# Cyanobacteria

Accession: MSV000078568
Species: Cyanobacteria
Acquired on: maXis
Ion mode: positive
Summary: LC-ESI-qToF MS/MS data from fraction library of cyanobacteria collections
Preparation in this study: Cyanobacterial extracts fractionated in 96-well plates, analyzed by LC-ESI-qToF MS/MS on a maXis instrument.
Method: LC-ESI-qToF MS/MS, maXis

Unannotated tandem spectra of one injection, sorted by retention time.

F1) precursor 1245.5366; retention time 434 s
561.249,56
623.282,999
624.287,466
625.290,100
626.289,44

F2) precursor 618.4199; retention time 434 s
324.250,84
487.215,41
517.255,90
533.253,129
545.219,36
545.262,41
561.247,999
563.263,193
573.247,91
618.412,52

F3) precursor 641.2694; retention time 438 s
343.223,167
414.204,146
465.221,204
501.228,189
533.247,148
539.242,189
639.281,999
639.404,217
639.592,150
641.261,405

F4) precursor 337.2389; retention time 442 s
105.067,451
149.094,886
207.144,486
222.157,451
235.130,860
246.140,504
263.161,591
275.194,999
276.199,712
315.219,764

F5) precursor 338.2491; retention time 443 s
147.114,36
159.120,55
194.138,39
209.116,38
221.148,39
235.131,278
236.133,55
249.143,50
319.223,43
338.247,999

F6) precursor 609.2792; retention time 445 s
293.208,267
338.245,122
476.219,108
477.219,125
521.233,125
549.249,254
550.250,228
580.250,105
607.411,104
609.271,999

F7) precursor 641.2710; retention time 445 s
338.244,822
343.227,822
423.204,576
467.208,474
505.228,525
550.220,445
565.248,445
639.246,662
639.410,999
639.750,576

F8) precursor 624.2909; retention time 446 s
501.227,278
502.235,288
503.238,182
530.244,215
547.251,362
548.262,237
606.270,999
607.274,564
608.272,181
624.282,859

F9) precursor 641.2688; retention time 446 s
343.225,999
344.228,415
454.196,519
469.208,470
494.189,574
549.216,495
551.234,406
567.217,445
638.262,529
639.401,979

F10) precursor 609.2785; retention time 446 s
160.042,331
417.216,313
463.217,396
475.204,343
476.223,502
521.254,621
540.278,337
549.246,999
550.244,367
607.288,331

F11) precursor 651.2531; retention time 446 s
343.217,349
487.156,252
491.211,270
505.179,836
506.191,360
516.214,339
550.219,999
551.217,380
552.224,325
579.204,249

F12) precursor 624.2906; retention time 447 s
343.223,85
501.225,106
503.240,74
520.268,78
530.251,99
546.246,64
547.254,99
606.271,999
607.274,402
608.274,95

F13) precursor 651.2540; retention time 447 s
460.216,254
492.213,264
505.185,999
506.193,230
515.206,251
517.200,230
534.216,267
550.225,809
551.223,236
579.266,261

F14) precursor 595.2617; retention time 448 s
449.197,95
462.208,131
463.203,139
507.232,205
535.230,370
536.232,317
537.227,96
567.262,208
593.269,107
595.253,999

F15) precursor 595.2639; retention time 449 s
317.175,357
318.179,204
449.189,314
462.201,521
494.219,259
507.204,274
507.237,380
535.232,999
536.236,446
568.265,322

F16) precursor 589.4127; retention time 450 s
152.146,92
227.107,92
270.308,85
279.222,92
333.202,103
345.224,90
487.205,94
494.281,88
587.368,108
589.405,999

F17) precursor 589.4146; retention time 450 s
223.144,61
279.183,125
305.260,63
317.175,64
323.185,101
326.072,61
333.210,84
499.281,78
525.289,66
589.406,999

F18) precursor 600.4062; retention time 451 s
177.166,74
225.185,74
319.227,111
323.196,999
439.191,69
471.726,74
521.228,73
571.833,73
581.464,110
597.265,255

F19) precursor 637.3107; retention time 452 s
473.243,63
474.238,55
517.257,77
533.255,98
547.268,100
561.250,460
562.256,251
563.263,212
564.270,96
637.302,999

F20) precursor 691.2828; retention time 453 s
446.264,500
517.217,999
557.227,598
558.221,651
574.239,492
617.235,628
618.242,454
645.221,932
661.267,644
673.266,598

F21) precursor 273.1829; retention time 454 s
109.100,73
110.102,63
160.141,71
194.197,127
212.211,174
229.217,342
230.218,533
231.221,112
271.078,91
273.179,999

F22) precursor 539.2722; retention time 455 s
211.204,110
267.161,237
273.181,98
308.175,101
452.230,127
495.376,174
496.378,101
510.228,147
537.249,96
539.266,999

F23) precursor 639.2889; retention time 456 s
343.223,79
534.266,64
561.247,105
562.250,106
579.268,67
589.251,69
621.267,67
636.422,69
637.302,193
639.282,999

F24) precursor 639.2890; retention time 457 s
319.222,81
477.234,63
545.212,81
546.215,65
561.245,90
573.207,73
579.259,78
621.271,183
637.266,336
639.279,999

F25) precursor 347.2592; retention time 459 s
140.992,26
141.140,31
208.969,25
301.216,24
305.167,40
309.129,30
329.108,23
335.275,24
345.235,26
347.255,999

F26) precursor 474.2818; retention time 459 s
165.087,946
167.103,892
245.017,963
251.119,927
305.156,785
350.670,785
370.042,909
457.270,999
461.294,981
469.269,785

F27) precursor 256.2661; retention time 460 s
64.975,25
98.101,24
103.079,20
112.924,20
116.102,25
131.133,19
177.964,19
189.159,20
195.911,19
256.262,999

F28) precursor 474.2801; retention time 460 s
129.985,62
235.076,64
325.170,75
327.665,77
358.216,81
441.262,70
471.250,78
471.544,62
471.795,75
474.274,999

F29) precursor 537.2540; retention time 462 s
409.245,134
410.238,66
421.200,77
436.220,118
449.198,181
508.205,82
509.254,233
510.252,190
535.236,75
537.246,999

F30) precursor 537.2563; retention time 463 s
409.236,113
437.237,62
449.192,79
464.208,39
481.260,44
494.230,50
509.255,186
510.260,63
535.327,53
537.249,999

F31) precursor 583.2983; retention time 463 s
395.192,199
435.214,170
462.246,196
481.218,271
496.239,199
509.256,237
553.274,237
554.279,211
555.265,312
581.277,999

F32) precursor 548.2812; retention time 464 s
433.242,185
449.194,114
449.227,140
460.221,126
461.230,276
463.211,320
522.224,114
523.270,298
533.254,999
534.256,353

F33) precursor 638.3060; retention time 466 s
501.227,73
532.275,62
533.271,53
534.280,68
544.273,124
545.271,85
561.270,79
620.285,999
621.288,476
622.293,78

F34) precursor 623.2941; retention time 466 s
461.234,63
473.219,65
517.248,71
518.261,81
533.252,69
546.256,60
561.247,999
562.250,522
563.257,139
564.258,82

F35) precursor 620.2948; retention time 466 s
473.193,71
487.245,42
517.255,68
533.244,106
546.265,50
561.247,999
562.253,126
563.263,139
573.245,50
574.241,36

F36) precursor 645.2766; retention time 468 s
387.249,64
510.196,70
511.191,69
524.209,53
539.240,999
540.243,418
541.244,162
583.213,78
615.258,68
627.252,63

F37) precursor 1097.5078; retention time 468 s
549.247,999
550.250,332
551.256,111
552.253,44

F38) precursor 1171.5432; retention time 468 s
561.251,64
623.284,999
624.288,390
625.291,111

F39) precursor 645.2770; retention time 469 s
510.199,42
539.240,999
540.242,468
541.244,101
583.226,37
615.258,56
616.261,50
645.269,859

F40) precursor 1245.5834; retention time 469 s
561.249,41
623.286,999
624.290,392
625.292,138

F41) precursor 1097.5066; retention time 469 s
549.248,999
550.252,332
551.253,106

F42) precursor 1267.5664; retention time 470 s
539.241,377
540.243,159
615.261,196
616.254,110
623.281,125
624.280,90
645.266,999
646.269,482
647.276,113
1267.548,145

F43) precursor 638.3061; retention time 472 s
385.231,175
489.220,154
501.224,458
502.231,166
530.248,238
537.253,243
547.256,462
620.287,999
621.287,563
622.284,265

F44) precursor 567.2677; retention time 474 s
435.217,102
465.228,136
477.261,87
495.268,80
523.270,241
524.272,124
538.253,109
539.263,74
549.249,170
567.260,999

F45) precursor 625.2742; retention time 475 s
345.239,80
465.232,123
517.264,84
561.249,393
562.251,222
563.255,126
581.276,244
582.281,182
623.285,608
625.267,999

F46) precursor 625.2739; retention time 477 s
307.228,275
345.243,196
561.247,567
562.251,252
563.264,138
581.270,224
582.277,99
622.267,111
623.286,999
625.274,546

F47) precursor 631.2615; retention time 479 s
307.225,305
345.239,999
346.240,355
537.227,425
539.232,161
555.235,169
557.203,250
571.237,279
572.241,212
581.219,288

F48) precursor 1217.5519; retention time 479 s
609.270,999
610.273,357
611.275,105

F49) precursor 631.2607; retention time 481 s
307.218,224
345.237,999
346.240,271
537.221,378
538.230,186
540.216,192
555.230,408
572.238,303
581.208,472
581.215,506

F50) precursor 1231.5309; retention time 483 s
536.247,49
564.222,57
591.271,52
609.270,675
610.271,272
611.277,76
623.250,999
624.252,394
625.255,131
631.240,70

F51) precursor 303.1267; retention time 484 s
119.085,111
191.182,106
221.154,196
251.117,999
252.114,179
253.217,352
273.114,233
287.233,185
289.127,183
301.124,231

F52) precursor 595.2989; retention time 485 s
354.156,356
407.222,731
435.219,772
463.243,318
480.244,564
508.242,435
521.263,371
539.269,564
567.289,999
568.304,556

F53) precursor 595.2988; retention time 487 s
308.226,658
407.222,476
480.258,723
491.242,546
493.259,546
507.240,400
508.247,934
567.289,999
568.257,411
568.297,347

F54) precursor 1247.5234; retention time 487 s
581.269,42
623.244,53
625.264,999
626.268,406
627.268,104

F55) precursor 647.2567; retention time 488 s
499.244,460
515.241,376
516.247,252
521.252,999
522.254,421
543.237,446
544.232,214
571.227,540
588.233,279
603.254,367

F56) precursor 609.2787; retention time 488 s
476.215,138
531.239,107
547.234,184
548.239,175
549.248,105
550.254,130
551.261,109
591.260,122
607.254,467
609.270,999

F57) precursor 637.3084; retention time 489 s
307.227,38
517.254,61
547.263,45
561.248,653
562.254,256
563.260,91
566.294,47
573.241,43
625.272,39
637.300,999

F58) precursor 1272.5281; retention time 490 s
515.238,310
521.254,367
543.236,283
571.229,342
572.231,190
603.260,264
625.264,669
626.265,212
647.248,999
648.252,676

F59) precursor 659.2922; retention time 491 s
319.189,100
373.269,94
399.203,84
510.193,83
511.198,108
539.241,999
540.242,671
541.242,137
560.247,97
659.284,976

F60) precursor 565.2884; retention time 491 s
128.079,365
325.205,999
349.683,379
478.228,531
491.247,386
493.296,496
509.251,964
510.258,792
537.280,785
538.281,785

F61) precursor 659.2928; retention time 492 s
325.212,62
510.204,54
511.207,43
539.241,659
540.247,270
541.244,71
542.253,48
629.273,77
655.343,49
659.286,999

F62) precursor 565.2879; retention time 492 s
209.010,99
325.212,119
421.195,166
435.201,101
465.260,134
467.266,125
477.238,103
509.258,174
537.286,221
565.281,999

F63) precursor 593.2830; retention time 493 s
307.223,248
465.237,128
518.237,128
519.250,160
521.241,117
521.298,135
549.309,132
575.261,155
591.402,112
593.276,999

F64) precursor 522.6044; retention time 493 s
109.065,88
177.108,69
187.019,62
195.001,66
279.136,81
401.382,69
481.210,65
519.826,65
519.903,71
522.598,999

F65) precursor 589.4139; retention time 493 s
208.113,174
279.196,210
294.212,174
307.221,408
549.270,307
564.246,237
565.245,187
566.253,177
587.390,217
589.410,999

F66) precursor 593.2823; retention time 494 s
307.225,219
477.226,73
493.265,88
517.222,100
521.242,83
549.286,84
575.268,73
590.413,79
591.418,88
593.276,999

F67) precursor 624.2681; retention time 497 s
531.239,184
532.236,115
539.253,139
542.233,114
551.261,175
559.228,117
563.230,124
565.241,152
605.271,174
624.264,999

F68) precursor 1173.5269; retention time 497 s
591.259,114
592.257,47
609.268,999
610.273,487
611.270,146
612.287,40
632.255,31

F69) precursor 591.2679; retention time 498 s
192.055,307
457.240,432
472.219,364
485.230,624
487.268,307
515.244,421
531.237,999
532.233,817
560.226,328
561.284,349

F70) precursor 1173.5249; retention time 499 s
571.051,33
592.274,39
609.269,999
610.272,249
611.276,112
632.251,53
653.222,41

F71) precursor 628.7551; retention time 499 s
511.241,203
537.224,999
538.227,291
555.235,382
572.241,110
581.213,526
582.219,161
587.260,186
609.269,176
625.287,184

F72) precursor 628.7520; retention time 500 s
537.224,999
538.228,305
555.236,254
556.237,128
581.214,351
582.215,112
587.264,173
609.271,164
625.289,268
626.288,193

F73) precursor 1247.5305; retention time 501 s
591.261,148
609.270,999
610.269,617
611.270,175
612.273,239
631.254,149
637.264,538
638.265,164
639.266,129
645.266,165

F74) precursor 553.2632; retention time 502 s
237.112,77
281.939,106
341.833,71
419.173,86
471.254,71
534.382,72
550.259,71
551.267,273
551.354,200
553.255,999

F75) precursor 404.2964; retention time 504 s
105.069,88
123.097,82
137.063,88
171.115,85
242.146,78
390.073,78
392.266,80
397.415,82
402.118,90
404.293,999

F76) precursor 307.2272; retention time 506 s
189.115,90
209.099,76
227.197,78
243.918,81
246.240,76
247.156,81
251.104,96
305.154,285
305.203,78
307.224,999

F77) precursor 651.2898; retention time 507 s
226.951,185
321.240,999
322.240,144
355.228,640
356.229,155
467.199,249
531.235,286
559.224,152
637.257,206
651.282,993

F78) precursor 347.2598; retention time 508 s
107.084,15
121.104,15
129.992,14
130.087,14
239.230,18
254.135,16
345.152,31
345.232,24
345.301,23
347.256,999

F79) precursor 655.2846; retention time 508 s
321.239,580
339.285,256
355.229,153
467.204,183
468.214,187
505.221,212
524.276,141
638.264,183
653.296,432
655.280,999

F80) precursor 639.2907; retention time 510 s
451.211,427
466.231,421
493.256,486
503.241,275
521.253,429
523.230,310
538.254,999
539.257,357
565.242,650
566.244,312

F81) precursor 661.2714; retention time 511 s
332.294,642
339.285,205
347.255,999
348.253,167
499.242,343
509.233,185
515.234,307
521.253,451
543.240,243
571.229,164

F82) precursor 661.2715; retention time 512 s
332.293,873
333.293,403
347.249,782
499.253,271
515.236,315
521.249,999
522.259,318
543.237,419
588.229,277
617.268,347

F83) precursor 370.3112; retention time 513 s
134.104,73
176.105,72
270.315,73
272.085,84
294.221,83
296.098,79
307.093,77
357.132,77
368.423,101
370.308,999

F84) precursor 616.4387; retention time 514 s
279.192,57
391.290,63
449.430,70
510.204,111
539.241,999
540.244,487
541.253,117
613.339,76
614.347,54
616.430,151

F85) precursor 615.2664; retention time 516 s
448.223,62
510.203,120
539.238,999
540.243,641
541.249,78
583.222,73
583.257,64
593.276,57
613.337,56
615.259,567

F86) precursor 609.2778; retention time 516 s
447.212,612
461.232,412
462.236,347
475.252,251
485.223,236
535.272,297
550.273,229
592.255,297
593.290,236
609.277,999

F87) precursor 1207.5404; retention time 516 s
539.241,999
540.242,280
593.276,440
594.279,277
595.277,130
611.273,139
612.267,118
615.257,743
616.261,295
617.263,154

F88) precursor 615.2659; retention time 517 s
448.233,50
524.218,74
539.242,999
540.243,281
541.244,168
583.229,97
612.270,84
613.276,60
613.336,52
615.257,327

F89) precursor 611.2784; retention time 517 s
322.313,111
447.213,176
461.230,133
510.205,103
535.268,98
539.239,999
540.245,352
593.269,164
609.267,496
611.271,199

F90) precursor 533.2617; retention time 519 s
165.033,429
182.041,421
230.103,570
233.135,470
282.096,437
489.212,537
505.253,925
515.238,668
516.246,594
531.346,999

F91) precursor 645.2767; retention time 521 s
347.250,40
537.224,154
538.233,68
581.212,38
601.275,42
602.292,33
627.249,35
641.388,37
642.286,33
645.268,999

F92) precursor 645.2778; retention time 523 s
533.251,94
537.224,999
538.227,423
539.232,97
554.224,79
555.239,123
581.213,265
582.218,146
601.277,86
627.257,143

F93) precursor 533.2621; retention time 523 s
456.229,97
459.251,90
487.250,165
500.217,294
501.221,90
505.254,178
506.259,88
515.243,999
516.246,459
517.252,156

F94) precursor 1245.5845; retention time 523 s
605.272,49
623.284,999
624.287,377
625.289,153

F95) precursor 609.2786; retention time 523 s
279.192,175
435.218,163
463.207,274
477.227,396
478.236,243
521.248,172
535.232,180
550.256,999
551.259,355
607.254,531

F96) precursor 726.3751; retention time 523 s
277.233,118
325.794,91
491.226,93
632.330,156
633.337,103
636.328,999
637.337,374
638.334,182
643.510,96
677.325,115

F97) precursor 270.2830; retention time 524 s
135.113,999
171.115,740
178.067,719
203.976,779
205.188,740
240.147,740
241.002,899
253.123,699
268.166,959

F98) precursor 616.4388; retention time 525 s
301.208,91
318.241,113
391.293,999
392.294,259
403.328,804
404.332,295
447.319,254
472.230,111
563.230,99
598.418,197

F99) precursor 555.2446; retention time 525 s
301.210,999
302.214,207
314.214,54
509.217,64
522.214,53
537.225,247
538.233,71
539.232,59
552.258,47
553.252,117

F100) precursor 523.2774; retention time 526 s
421.208,203
422.236,176
435.218,999
449.232,364
450.242,458
451.245,257
477.262,238
495.273,297
496.278,276
521.393,670

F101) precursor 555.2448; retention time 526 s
223.064,76
301.211,999
302.213,97
413.351,83
537.224,202
539.234,76
552.277,133
552.367,81
553.253,268
553.304,82

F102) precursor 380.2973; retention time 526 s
166.880,460
185.140,338
295.192,978
296.204,784
301.202,331
305.254,360
313.206,999
331.249,316
368.689,388
378.184,345

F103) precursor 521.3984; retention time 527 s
293.286,622
317.212,581
419.153,581
419.329,704
420.327,663
435.220,999
436.217,744
449.229,704
493.228,694
503.377,622

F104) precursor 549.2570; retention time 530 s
295.167,269
421.241,197
448.212,224
461.194,222
476.218,999
477.220,329
493.254,329
503.244,431
521.244,309
547.329,309

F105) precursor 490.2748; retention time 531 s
119.048,97
231.158,88
250.130,88
306.270,100
307.232,88
327.221,97
480.262,97
487.322,98
488.403,107
490.269,999

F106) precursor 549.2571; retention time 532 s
461.197,289
476.218,999
477.226,308
478.220,196
489.224,196
490.236,222
503.243,767
504.249,397
521.255,420
547.316,312

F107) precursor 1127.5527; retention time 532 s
533.253,252
534.257,121
535.269,999
536.272,379
537.275,76
593.275,554
594.278,210
595.283,58

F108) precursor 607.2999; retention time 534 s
327.223,135
447.213,156
459.214,143
460.222,157
461.232,233
519.237,107
533.252,999
534.255,426
535.265,772
536.271,245

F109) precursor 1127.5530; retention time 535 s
533.255,56
534.258,84
535.267,999
536.275,381
537.270,123
593.274,244
594.275,124
595.274,49
595.338,54
607.286,56

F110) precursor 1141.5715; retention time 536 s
533.256,44
534.260,49
535.270,999
536.273,324
537.278,80
607.291,657
608.295,302
609.292,96

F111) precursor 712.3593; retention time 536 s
473.231,250
503.248,340
618.322,622
619.316,438
620.321,378
634.315,995
635.320,597
694.337,311
709.464,999
710.466,729

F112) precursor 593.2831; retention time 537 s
311.103,297
421.236,376
460.223,393
461.226,303
533.254,489
536.264,544
573.429,309
591.258,999
591.388,623
591.424,489

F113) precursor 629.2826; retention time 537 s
327.228,44
405.312,64
510.202,84
524.236,64
539.241,999
540.244,449
541.247,83
566.243,51
583.228,115
626.274,57

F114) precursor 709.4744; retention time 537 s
460.225,20
473.236,69
515.249,30
618.320,66
619.323,28
634.313,63
635.323,37
662.320,22
694.343,30
709.465,999

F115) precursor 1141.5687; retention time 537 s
533.255,168
534.253,126
535.270,999
535.345,92
536.273,684
537.275,114
607.292,985
608.297,422
609.292,123
734.344,80

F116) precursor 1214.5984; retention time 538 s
535.221,53
535.273,77
536.268,104
561.246,89
607.289,999
608.294,403
609.290,149
610.277,61
639.081,52
687.262,48

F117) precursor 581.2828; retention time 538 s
226.944,129
449.223,136
476.218,244
478.241,144
503.252,168
521.260,240
549.246,388
550.253,175
552.243,129
581.276,999

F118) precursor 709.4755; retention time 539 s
634.330,6
667.414,11
668.422,5
694.314,6
707.460,5
709.465,999
